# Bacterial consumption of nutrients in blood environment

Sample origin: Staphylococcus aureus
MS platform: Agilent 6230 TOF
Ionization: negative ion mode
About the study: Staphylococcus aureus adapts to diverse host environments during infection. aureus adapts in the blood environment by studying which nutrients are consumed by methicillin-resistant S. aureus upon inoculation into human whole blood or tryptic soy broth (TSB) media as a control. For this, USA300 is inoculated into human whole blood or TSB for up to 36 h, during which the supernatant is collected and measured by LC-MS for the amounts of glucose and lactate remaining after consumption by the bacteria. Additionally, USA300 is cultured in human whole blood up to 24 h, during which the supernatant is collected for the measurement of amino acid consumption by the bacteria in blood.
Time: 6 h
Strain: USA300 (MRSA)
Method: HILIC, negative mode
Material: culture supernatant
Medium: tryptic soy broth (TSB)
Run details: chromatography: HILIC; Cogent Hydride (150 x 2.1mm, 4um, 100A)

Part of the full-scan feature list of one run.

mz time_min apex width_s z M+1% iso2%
231.097 1.76 4.4e4 7 - - -
437.140 1.76 3.9e4 5 - - -
255.056 1.76 3.1e4 5 - - -
478.207 1.76 3.0e4 7 - - -
491.177 1.76 2.4e4 4 - - -
471.177 1.76 2.3e4 6 - - -
336.050 1.76 1.8e4 10 - - -
299.076 1.76 1.8e4 5 - - -
173.055 1.76 1.6e4 7 - - -
287.002 1.76 1.6e4 22 - - -
597.286 1.76 1.5e4 5 - - -
84.976 1.76 1.2e4 12 - - -
417.161 1.78 3.9e4 4 - - -
1053.870 1.78 3.1e4 14 1 24 -
322.098 1.78 2.6e4 5 - - -
298.138 1.78 2.5e4 6 - - -
484.204 1.78 2.3e4 4 - - -
290.087 1.78 2.3e4 4 - - -
162.838 1.78 1.7e4 7 - - -
201.800 1.78 1.6e4 6 - - -
462.026 1.78 1.5e4 6 - - -
251.047 1.78 1.2e4 4 - - -
493.173 1.78 9.2e3 4 - - -
265.058 1.79 3.5e4 11 - - -
187.019 1.79 2.2e4 4 - - -
374.146 1.79 2.0e4 4 - - -
160.841 1.79 1.7e4 8 - - -
202.093 1.79 1.7e4 5 - - -
796.312 1.79 1.5e4 6 - - -
601.253 1.79 7.4e3 13 - - -
177.834 1.79 7.0e3 4 - - -
424.137 1.81 4.8e4 3 - - -
356.062 1.81 1.9e4 8 - - -
882.279 1.81 1.7e4 4 - - -
481.159 1.81 1.2e4 6 - - -
935.338 1.83 4.8e4 4 1 42 -
535.109 1.83 4.7e4 3 - - -
468.139 1.83 3.4e4 8 - - -
620.929 1.83 3.2e4 4 - - -
844.240 1.83 3.1e4 4 - - -
599.123 1.83 3.0e4 8 - - -
321.020 1.83 2.6e4 3 - - -
138.980 1.83 2.6e4 3 - - -
330.050 1.83 2.6e4 3 - - -
969.323 1.83 2.3e4 4 - - -
759.225 1.83 2.1e4 9 - - -
953.348 1.83 2.0e4 4 - - -
686.174 1.84 4.7e4 4 - - -
396.034 1.84 3.3e4 5 - - -
453.033 1.84 3.1e4 4 - - -
382.100 1.84 2.4e4 7 - - -
856.226 1.84 2.3e4 5 1 38 -
480.079 1.84 2.1e4 5 - - -
494.095 1.84 2.1e4 4 - - -
315.055 1.84 2.0e4 6 - - -
168.984 1.84 1.9e4 9 - - -
316.035 1.84 1.7e4 13 - - -
542.162 1.84 1.3e4 8 - - -
271.032 1.84 9.9e3 5 - - -
470.092 1.84 8.8e3 8 - - -
351.071 1.84 8.2e3 6 - - -
360.033 1.86 4.2e4 8 - - -
992.266 1.86 4.0e4 7 1 47 14
698.227 1.86 3.4e4 7 1 38 -
386.034 1.86 3.1e4 12 - - -
541.155 1.86 2.3e4 13 - - -
436.147 1.86 1.6e4 10 - - -
133.922 1.86 1.5e4 9 - - -
670.171 1.86 1.4e4 8 - - -
234.029 1.86 1.4e4 6 - - -
613.140 1.86 1.4e4 5 - - -
566.216 1.86 1.4e4 4 - - -
664.255 1.86 1.3e4 5 - - -
573.139 1.86 1.2e4 4 - - -
476.108 1.86 1.2e4 5 - - -
210.032 1.86 1.2e4 11 - - -
491.230 1.86 1.1e4 8 - - -
534.127 1.86 1.0e4 6 - - -
644.056 1.86 9.2e3 4 - - -
742.038 1.86 9.1e3 6 - - -
362.030 1.86 8.6e3 4 - - -
1014.143 1.86 7.0e3 4 - - -
241.000 1.86 7.0e3 10 - - -
603.199 1.86 6.2e3 12 - - -
115.920 1.88 2.4e4 10 - - -
1090.243 1.88 2.3e4 7 1 48 -
585.105 1.88 1.9e4 5 - - -
142.928 1.88 1.7e4 11 - - -
444.090 1.88 1.4e4 8 - - -
474.106 1.88 1.2e4 7 - - -
526.129 1.88 1.1e4 8 - - -
272.923 1.88 8.7e3 14 - - -
1112.223 1.88 8.6e3 5 - - -
666.151 1.88 8.1e3 5 - - -
398.067 1.88 7.5e3 8 - - -
622.082 1.88 7.4e3 5 - - -
460.101 1.88 7.1e3 6 - - -
136.973 1.88 6.8e3 10 - - -
614.155 1.88 6.4e3 5 - - -
379.062 1.88 5.9e3 8 - - -
1065.925 1.89 2.5e4 10 1 36 -
423.021 1.89 1.4e4 6 - - -
439.121 1.89 1.2e4 7 - - -
1158.986 1.89 1.1e4 12 1 33 -
505.245 1.89 1.0e4 8 - - -
375.110 1.89 1.0e4 7 - - -
366.060 1.89 9.9e3 5 - - -
193.026 1.89 8.3e3 8 - - -
537.107 1.89 8.3e3 7 - - -
447.021 1.89 7.2e3 8 - - -
458.012 1.89 6.7e3 7 - - -
373.068 1.89 5.8e3 7 - - -
586.142 1.89 5.8e3 10 - - -
409.144 1.91 4.3e4 11 1 24 -
501.138 1.91 2.6e4 9 - - -
544.995 1.91 1.9e4 9 - - -
642.971 1.91 1.8e4 11 - - -
459.170 1.91 1.7e4 5 - - -
185.054 1.91 9.8e3 7 - - -
463.087 1.91 9.4e3 9 - - -
364.944 1.91 9.4e3 12 - - -
362.026 1.91 7.4e3 7 - - -
782.351 1.91 6.0e3 5 - - -
283.032 1.93 3.6e4 9 1 16 -
523.013 1.93 3.4e4 10 - - -
647.064 1.93 3.2e4 8 - - -
381.013 1.93 2.8e4 8 - - -
343.029 1.93 2.7e4 7 1 18 -
565.188 1.93 2.5e4 10 - - -
114.932 1.93 2.1e4 13 - - -
497.161 1.93 2.1e4 10 - - -
602.196 1.93 1.8e4 12 - - -
1056.965 1.93 1.6e4 13 - - -
567.151 1.93 1.4e4 11 - - -
271.991 1.93 1.4e4 10 - - -
267.057 1.93 1.0e4 8 - - -
557.137 1.93 9.7e3 8 - - -
116.926 1.93 8.4e3 11 - - -
656.211 1.93 8.2e3 14 - - -
723.277 1.93 8.1e3 7 - - -
184.983 1.93 7.9e3 11 - - -
365.047 1.93 6.5e3 10 - - -
399.080 1.93 6.2e3 6 - - -
479.025 1.93 5.8e3 7 - - -
424.157 1.93 5.7e3 5 - - -
187.000 1.94 3.8e4 35 - - -
388.064 1.94 3.7e4 13 - - -
510.087 1.94 3.4e4 8 - - -
517.133 1.94 2.5e4 9 1 29 -
987.046 1.94 2.3e4 14 1 28 -
889.069 1.94 1.7e4 10 1 31 -
454.111 1.94 1.5e4 9 - - -
567.146 1.94 1.4e4 11 - - -
254.912 1.94 1.4e4 14 - - -
437.048 1.94 1.3e4 8 - - -
252.952 1.94 1.1e4 13 - - -
135.028 1.94 1.1e4 15 - - -
683.284 1.94 1.1e4 6 1 42 -
197.894 1.94 1.1e4 11 - - -
473.093 1.94 7.8e3 9 - - -
644.163 1.94 7.1e3 9 - - -
1003.295 1.94 6.8e3 7 - - -
196.053 1.94 6.8e3 6 - - -
416.106 1.94 6.5e3 10 - - -
626.218 1.94 6.5e3 8 - - -
1125.339 1.96 3.9e4 9 1 49 17
455.085 1.96 2.1e4 11 - - -
282.962 1.96 1.7e4 12 - - -
352.889 1.96 1.4e4 17 - - -
268.989 1.96 1.2e4 8 - - -
1027.361 1.96 1.2e4 8 1 51 -
445.155 1.96 7.9e3 8 - - -
323.062 1.96 7.4e3 7 - - -
735.224 1.96 6.3e3 47 - - -
334.878 1.98 1.5e4 15 - - -
212.910 1.98 1.4e4 15 - - -
251.042 1.98 6.9e3 10 - - -
225.064 1.98 6.3e3 7 - - -
432.856 1.99 1.0e4 39 - - -
669.269 1.99 8.1e3 6 1 42 -
624.208 1.99 7.6e3 13 - - -
350.929 1.99 5.7e3 12 - - -
215.065 2.01 4.4e4 15 1 13 -
747.129 2.01 3.6e4 12 1 28 -
1085.023 2.01 1.6e4 18 1 32 -
891.385 2.01 1.1e4 14 1 51 -
431.140 2.01 6.8e3 11 - - -
380.939 2.01 5.6e3 11 - - -
527.173 2.03 1.8e4 13 1 28 -
965.064 2.04 2.1e4 12 - - -
368.085 2.04 8.0e3 13 - - -
1183.002 2.06 6.6e3 13 1 36 -
466.063 2.08 1.2e4 12 - - -
530.979 2.09 2.1e4 14 - - -
748.917 2.09 6.1e3 13 - - -
628.956 2.11 4.6e4 12 1 11 -
442.086 2.11 3.6e4 17 - - -
453.138 2.11 3.6e4 11 1 20 -
582.183 2.11 1.9e4 23 - - -
250.971 2.11 1.3e4 15 - - -
469.100 2.11 1.2e4 13 - - -
606.974 2.11 1.0e4 12 - - -
725.240 2.11 1.0e4 17 - - -
726.933 2.13 8.6e3 10 - - -
846.893 2.13 7.6e3 12 - - -
152.994 2.14 5.8e3 13 - - -
571.129 2.16 1.4e4 19 - - -
566.220 2.16 1.1e4 12 - - -
699.192 2.16 6.0e3 18 - - -
608.835 2.18 2.8e4 29 - - -
391.903 2.18 9.1e3 35 - - -
632.792 2.21 1.0e4 30 - - -
568.169 2.21 6.7e3 24 - - -
421.005 2.23 2.9e4 32 - - -
586.853 2.23 2.4e4 29 - - -
483.147 2.23 1.5e4 17 1 24 -
414.875 2.23 1.1e4 35 - - -
264.941 2.23 1.0e4 18 - - -
648.060 2.23 1.0e4 13 - - -
887.977 2.23 7.1e3 13 - - -
308.939 2.23 6.4e3 48 - - -
865.995 2.23 6.2e3 13 - - -
783.066 2.23 5.7e3 14 - - -
768.018 2.24 2.3e4 13 - - -
354.125 2.24 8.8e3 13 - - -
496.862 2.24 6.2e3 24 - - -
467.154 2.26 3.1e4 13 1 21 -
513.157 2.26 2.0e4 16 - - -
565.131 2.26 1.9e4 15 - - -
1006.126 2.26 1.5e4 10 1 35 16
670.041 2.26 1.5e4 12 - - -
98.973 2.26 1.2e4 77 - - -
1126.083 2.26 1.1e4 11 - - -
985.955 2.26 7.0e3 12 - - -
908.150 2.28 3.2e4 10 1 26 15
810.171 2.28 2.0e4 11 1 29 -
788.192 2.28 1.5e4 11 1 36 -
494.254 2.29 7.2e3 9 - - -
596.193 2.29 6.5e3 21 - - -
621.156 2.31 3.5e4 13 - - -
496.073 2.31 1.1e4 15 - - -
839.092 2.31 9.4e3 15 - - -
514.155 2.31 5.8e3 8 - - -
624.191 2.33 1.6e4 20 1 33 -
398.095 2.33 1.2e4 17 - - -
689.125 2.34 1.4e4 10 - - -
537.098 2.34 8.3e3 13 - - -
809.082 2.36 4.6e4 10 1 25 10
233.946 2.36 4.3e4 54 - - -
711.105 2.36 2.7e4 11 1 25 -
335.961 2.36 2.0e4 41 1 12 -
195.950 2.36 2.0e4 44 - - -
907.058 2.36 1.6e4 11 - - -
1027.016 2.36 1.5e4 11 - - -
622.160 2.36 1.2e4 8 - - -
143.977 2.36 9.6e3 76 - - -
1124.996 2.36 9.3e3 11 - - -
741.118 2.36 8.5e3 13 - - -
523.179 2.38 3.1e4 24 1 45 15
608.194 2.38 1.4e4 11 1 34 -
929.040 2.38 9.7e3 11 1 31 -
318.889 2.38 5.9e3 11 - - -
1015.378 2.39 7.2e3 15 1 56 -
395.190 2.41 1.1e4 14 1 25 -
439.122 2.41 9.5e3 12 - - -
490.880 2.41 6.0e3 30 - - -
1135.337 2.43 1.5e4 13 1 51 23
851.211 2.43 6.2e3 21 - - -
1115.948 2.44 1.7e4 52 - - -
733.147 2.44 1.4e4 16 1 31 -
874.197 2.44 6.8e3 19 1 43 -
1069.145 2.44 6.3e3 19 - - -
392.903 2.46 3.2e4 36 - - -
971.169 2.46 2.0e4 19 1 38 15
826.771 2.46 1.9e4 31 - - -
635.170 2.46 1.5e4 18 - - -
144.974 2.46 1.0e4 28 - - -
1037.364 2.46 9.8e3 9 - - -
965.171 2.48 9.4e3 14 - - -
766.792 2.48 7.2e3 22 - - -
747.236 2.49 2.9e4 14 1 31 10
668.814 2.49 2.0e4 17 - - -
583.198 2.49 1.7e4 19 - - -
717.803 2.49 1.5e4 22 - - -
551.118 2.49 1.5e4 13 - - -
62.964 2.49 1.3e4 44 - - -
453.137 2.51 3.1e4 12 1 23 -
482.057 2.51 2.4e4 22 - - -
873.192 2.51 2.0e4 20 - - -
543.135 2.51 1.3e4 17 1 29 -
777.783 2.51 1.2e4 13 - - -
867.195 2.51 1.1e4 13 1 34 -
1091.127 2.51 8.1e3 16 - - -
672.177 2.51 7.2e3 20 1 41 -
554.173 2.51 6.1e3 8 - - -
649.259 2.53 4.9e4 13 1 30 8
655.244 2.53 2.5e4 13 1 38 -
510.159 2.53 2.2e4 19 - - -
652.222 2.53 1.7e4 16 1 44 -
619.826 2.53 1.3e4 15 - - -
384.080 2.54 3.4e4 17 1 19 -
269.087 2.54 7.8e3 13 - - -
394.100 2.54 7.3e3 11 - - -
179.055 2.56 2.6e4 14 - - -
375.012 2.56 1.0e4 9 - - -
551.282 2.56 1.0e4 14 1 31 -
651.095 2.56 9.5e3 28 - - -
584.193 2.56 8.7e3 18 - - -
496.931 2.56 8.2e3 10 - - -
513.116 2.56 6.5e3 8 - - -
837.762 2.56 5.6e3 9 - - -
570.839 2.56 5.6e3 18 - - -
396.991 2.58 3.3e4 13 1 13 -
536.008 2.58 2.6e4 14 - - -
469.101 2.58 2.3e4 11 - - -
848.752 2.58 2.1e4 16 - - -
512.070 2.58 2.0e4 15 - - -
655.967 2.58 1.9e4 15 1 18 -
679.805 2.58 1.3e4 12 - - -
504.055 2.58 1.1e4 26 - - -
468.043 2.58 9.7e3 20 - - -
946.730 2.58 9.6e3 17 - - -
402.996 2.58 9.2e3 15 - - -
788.774 2.58 7.7e3 11 - - -
470.092 2.58 7.3e3 6 - - -
632.814 2.58 6.2e3 12 - - -
801.346 2.58 5.6e3 5 - - -
638.206 2.59 4.8e4 12 1 38 13
532.840 2.59 4.6e4 30 - - -
364.943 2.59 4.5e4 19 - - -
1017.971 2.59 2.9e4 58 - - -
437.175 2.59 2.3e4 21 - - -
370.064 2.59 1.6e4 14 1 24 -
365.047 2.59 1.6e4 17 - - -
557.990 2.59 1.4e4 15 - - -
345.021 2.59 1.1e4 15 - - -
505.246 2.59 1.0e4 13 - - -
372.081 2.59 9.9e3 13 - - -
491.230 2.59 9.7e3 10 - - -
775.925 2.59 9.0e3 13 - - -
429.035 2.59 7.8e3 11 - - -
873.903 2.59 7.5e3 13 - - -
475.030 2.59 6.7e3 23 - - -
440.041 2.59 6.5e3 7 - - -
323.032 2.59 6.4e3 11 - - -
334.925 2.59 6.1e3 20 - - -
739.786 2.59 6.0e3 15 - - -
394.958 2.59 5.8e3 12 - - -
310.996 2.59 5.6e3 7 - - -
423.160 2.61 4.7e4 20 - - -
266.967 2.61 4.0e4 18 - - -
750.775 2.61 2.8e4 24 - - -
553.120 2.61 1.3e4 26 - - -
486.043 2.61 6.8e3 7 - - -
1071.418 2.61 6.2e3 24 1 67 -
377.054 2.61 5.9e3 17 - - -
409.144 2.63 4.9e4 19 1 22 11
296.983 2.63 1.8e4 14 - - -
264.946 2.63 1.4e4 34 - - -
540.223 2.63 9.8e3 12 - - -
188.004 2.63 5.7e3 9 - - -
242.075 2.64 2.3e4 15 - - -
380.085 2.64 1.8e4 14 - - -
268.988 2.64 1.8e4 19 - - -
325.182 2.64 1.3e4 50 - - -
478.065 2.64 1.1e4 12 - - -
326.990 2.64 1.0e4 17 - - -
218.032 2.64 8.7e3 13 - - -
437.051 2.64 7.5e3 24 - - -
1018.976 2.64 7.4e3 55 - - -
594.215 2.64 6.4e3 19 - - -
339.198 2.64 6.0e3 62 - - -
558.147 2.64 5.7e3 15 - - -
685.243 2.66 5.0e4 12 1 34 11
652.798 2.66 2.2e4 28 - - -
395.125 2.66 1.8e4 25 1 30 -
254.912 2.66 1.3e4 31 - - -
226.862 2.66 1.3e4 34 - - -
581.093 2.66 1.1e4 16 - - -
564.206 2.66 1.1e4 13 - - -
294.871 2.66 1.1e4 11 - - -
701.048 2.66 9.8e3 18 - - -
291.047 2.66 9.4e3 13 - - -
178.882 2.66 6.3e3 21 - - -
985.899 2.66 6.1e3 11 - - -
184.984 2.66 5.8e3 17 - - -
587.263 2.68 3.0e4 18 1 33 -
550.024 2.68 2.7e4 12 1 15 -
114.933 2.68 2.2e4 38 - - -
197.893 2.68 1.6e4 21 - - -
168.986 2.68 1.4e4 33 - - -
239.074 2.68 1.2e4 12 - - -
540.167 2.68 1.2e4 22 - - -
516.227 2.68 1.1e4 13 1 36 -
301.057 2.68 9.3e3 47 - - -
272.923 2.68 8.6e3 30 - - -
192.957 2.68 6.9e3 13 - - -
603.074 2.68 6.8e3 17 - - -
759.363 2.68 6.2e3 11 - - -
240.998 2.68 5.9e3 14 - - -
